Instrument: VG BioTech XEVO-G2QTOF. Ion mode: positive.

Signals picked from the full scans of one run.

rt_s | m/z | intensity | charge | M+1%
435 | 530.298 | 1.4e2 | - | -
435 | 142.123 | 1.6e2 | - | -
435 | 211.167 | 1.2e2 | - | -
436 | 142.119 | 1.6e2 | - | -
436 | 524.207 | 1.1e2 | - | -
436 | 112.520 | 1.6e2 | - | -
436 | 199.173 | 1.1e2 | - | -
437 | 169.975 | 2.1e2 | - | -
437 | 112.518 | 1.6e2 | - | -
437 | 110.019 | 3.6e2 | - | -
437 | 204.139 | 2.5e2 | - | -
437 | 128.951 | 2.4e2 | - | -
437 | 141.981 | 1.5e2 | - | -
437 | 251.200 | 1.2e2 | - | -
437 | 149.927 | 1.2e2 | - | -
437 | 355.104 | 1.3e2 | - | -
437 | 190.959 | 1.2e2 | - | -
437 | 130.967 | 1.6e2 | - | -
437 | 293.216 | 1.2e2 | - | -
438 | 142.123 | 2.1e2 | - | -
438 | 186.957 | 1.5e2 | - | -
438 | 94.045 | 1.3e2 | - | -
438 | 171.150 | 1.4e2 | - | -
438 | 184.984 | 3.3e2 | - | -
438 | 148.061 | 1.6e2 | - | -
438 | 158.964 | 2.9e2 | - | -
438 | 499.219 | 2.5e2 | - | -
438 | 169.980 | 1.8e2 | - | -
438 | 224.164 | 1.2e2 | - | -
438 | 337.277 | 1.2e2 | - | -
438 | 441.304 | 1.1e2 | - | -
439 | 90.504 | 2.7e2 | - | -
439 | 111.518 | 1.9e2 | - | -
439 | 139.987 | 2.6e2 | - | -
439 | 156.988 | 1.7e2 | - | -
439 | 449.105 | 1.7e2 | - | -
439 | 500.247 | 1.4e2 | - | -
439 | 130.049 | 2.1e2 | - | -
439 | 197.154 | 1.4e2 | - | -
439 | 544.278 | 1.3e2 | - | -
439 | 199.174 | 1.2e2 | - | -
440 | 128.953 | 1.6e2 | - | -
440 | 443.320 | 1.6e2 | - | -
440 | 171.992 | 1.2e2 | - | -
440 | 163.039 | 3.5e2 | - | -
440 | 130.966 | 3.1e2 | - | -
440 | 110.016 | 2.3e2 | - | -
440 | 89.506 | 1.6e2 | - | -
440 | 102.033 | 2.1e2 | - | -
440 | 156.992 | 1.5e2 | - | -
440 | 81.521 | 1.2e2 | - | -
440 | 537.184 | 2.4e2 | - | -
440 | 355.098 | 1.3e2 | - | -
441 | 516.261 | 2.4e2 | - | -
441 | 544.292 | 1.7e2 | - | -
441 | 171.134 | 1.4e2 | - | -
441 | 499.220 | 3.3e2 | - | -
441 | 186.983 | 1.9e2 | - | -
441 | 142.120 | 1.8e2 | - | -
441 | 158.002 | 1.6e2 | - | -
441 | 186.957 | 1.4e2 | - | -
441 | 148.057 | 1.2e2 | - | -
441 | 293.207 | 1.2e2 | - | -
442 | 223.987 | 2.5e2 | - | -
442 | 199.169 | 2.3e2 | - | -
442 | 169.977 | 1.9e2 | - | -
442 | 431.255 | 1.2e2 | - | -
442 | 158.961 | 4.3e2 | - | -
442 | 130.049 | 1.6e2 | - | -
444 | 253.217 | 1.9e2 | - | -
444 | 634.310 | 1.2e2 | 1 | 56
444 | 90.506 | 2.7e2 | - | -
444 | 447.223 | 1.6e2 | - | -
444 | 140.997 | 1.2e2 | - | -
444 | 156.991 | 2.1e2 | - | -
444 | 186.979 | 1.7e2 | - | -
444 | 251.143 | 1.2e2 | - | -
444 | 178.991 | 1.2e2 | - | -
444 | 160.098 | 1.1e2 | - | -
445 | 163.034 | 1.3e2 | - | -
445 | 195.993 | 1.1e2 | - | -
445 | 465.244 | 1.2e2 | - | -
446 | 465.225 | 2.4e2 | - | -
446 | 90.504 | 2.8e2 | - | -
446 | 139.990 | 1.7e2 | - | -
446 | 223.096 | 4.4e2 | - | -
446 | 186.982 | 1.7e2 | - | -
447 | 261.047 | 2.4e2 | - | -
447 | 245.076 | 1.8e2 | - | -
447 | 153.127 | 1.3e2 | - | -
447 | 130.967 | 1.1e2 | - | -
448 | 190.957 | 1.2e2 | - | -
448 | 128.949 | 1.2e2 | - | -
448 | 510.280 | 1.2e2 | - | -
449 | 506.215 | 2.7e2 | - | -
449 | 971.439 | 2.0e2 | - | -
449 | 489.218 | 1.4e2 | - | -
450 | 513.300 | 3.5e2 | - | -
450 | 950.503 | 2.0e2 | - | -
450 | 186.977 | 1.5e2 | - | -
450 | 431.219 | 1.2e2 | - | -
450 | 158.986 | 1.2e2 | - | -
450 | 269.208 | 1.1e2 | - | -
450 | 186.954 | 2.0e2 | - | -
450 | 178.057 | 1.6e2 | - | -
450 | 431.227 | 1.4e2 | - | -
450 | 233.136 | 1.2e2 | - | -
451 | 537.245 | 2.5e2 | - | -
451 | 139.986 | 2.4e2 | - | -
451 | 112.517 | 2.2e2 | - | -
451 | 190.956 | 1.3e2 | - | -
451 | 184.985 | 3.6e2 | - | -
451 | 431.248 | 1.6e2 | - | -
451 | 94.044 | 1.4e2 | - | -
451 | 149.931 | 1.3e2 | - | -
451 | 197.151 | 1.1e2 | - | -
452 | 1119.857 | 1.2e2 | - | -
453 | 90.507 | 3.2e2 | - | -
453 | 142.122 | 2.3e2 | - | -
453 | 158.003 | 2.3e2 | - | -
453 | 223.986 | 1.7e2 | - | -
453 | 253.222 | 1.2e2 | - | -
453 | 355.097 | 1.1e2 | - | -
453 | 316.279 | 1.9e2 | - | -
453 | 141.984 | 1.2e2 | - | -
453 | 131.532 | 1.1e2 | - | -
453 | 112.518 | 1.9e2 | - | -
453 | 130.963 | 1.6e2 | - | -
453 | 147.930 | 1.6e2 | - | -
453 | 449.112 | 1.2e2 | - | -
453 | 355.104 | 1.1e2 | - | -
454 | 171.150 | 1.6e2 | - | -
454 | 199.169 | 1.4e2 | - | -
454 | 188.957 | 1.4e2 | - | -
454 | 316.286 | 2.6e2 | - | -
454 | 102.033 | 1.6e2 | - | -
454 | 89.506 | 1.3e2 | - | -
454 | 171.140 | 1.5e2 | - | -
454 | 269.214 | 1.9e2 | - | -
454 | 177.057 | 1.5e2 | - | -
454 | 186.980 | 1.4e2 | - | -
454 | 431.260 | 1.2e2 | - | -
455 | 195.990 | 1.3e2 | - | -
455 | 140.992 | 1.2e2 | - | -
455 | 151.036 | 1.1e2 | - | -
455 | 449.106 | 1.9e2 | - | -
455 | 169.979 | 1.4e2 | - | -
455 | 153.130 | 1.5e2 | - | -
456 | 224.165 | 1.1e2 | - | -
456 | 153.125 | 2.0e2 | - | -
456 | 163.034 | 1.9e2 | - | -
456 | 184.987 | 3.1e2 | - | -
456 | 131.534 | 1.1e2 | - | -
457 | 90.503 | 3.3e2 | - | -
457 | 186.956 | 1.6e2 | - | -
457 | 111.521 | 3.0e2 | - | -
457 | 182.959 | 1.6e2 | - | -
457 | 223.987 | 1.7e2 | - | -
457 | 182.983 | 1.3e2 | - | -
457 | 281.243 | 1.1e2 | - | -
458 | 113.016 | 2.4e2 | - | -
458 | 186.986 | 1.4e2 | - | -
458 | 91.502 | 2.5e2 | - | -
458 | 163.147 | 1.1e2 | - | -
458 | 449.120 | 2.0e2 | - | -
458 | 169.975 | 1.6e2 | - | -
458 | 297.240 | 1.6e2 | - | -
458 | 186.979 | 1.3e2 | - | -
458 | 293.213 | 1.2e2 | - | -
458 | 269.217 | 2.0e2 | - | -
458 | 128.950 | 1.6e2 | - | -
458 | 449.110 | 1.5e2 | - | -
458 | 251.137 | 1.1e2 | - | -
459 | 209.061 | 3.3e2 | - | -
459 | 149.928 | 1.5e2 | - | -
459 | 188.957 | 1.7e2 | - | -
459 | 177.053 | 1.3e2 | - | -
459 | 209.056 | 2.6e2 | - | -
459 | 184.988 | 4.3e2 | - | -
459 | 156.990 | 1.9e2 | - | -
459 | 137.130 | 1.1e2 | - | -
460 | 251.197 | 1.7e2 | - | -
460 | 185.153 | 1.6e2 | - | -
460 | 195.993 | 1.3e2 | - | -
460 | 158.960 | 4.2e2 | - | -
460 | 148.062 | 1.4e2 | - | -
460 | 199.170 | 1.9e2 | - | -
460 | 171.150 | 1.7e2 | - | -
460 | 142.120 | 1.5e2 | - | -
460 | 90.511 | 2.2e2 | - | -
460 | 223.985 | 1.2e2 | - | -
461 | 148.059 | 1.8e2 | - | -
461 | 251.202 | 1.6e2 | - | -
463 | 324.085 | 3.4e2 | - | -
463 | 345.599 | 2.1e2 | 2 | 48
463 | 190.955 | 1.1e2 | - | -
464 | 523.208 | 1.8e2 | - | -
464 | 495.191 | 1.7e2 | - | -
464 | 147.930 | 1.5e2 | - | -
464 | 494.178 | 1.3e2 | - | -
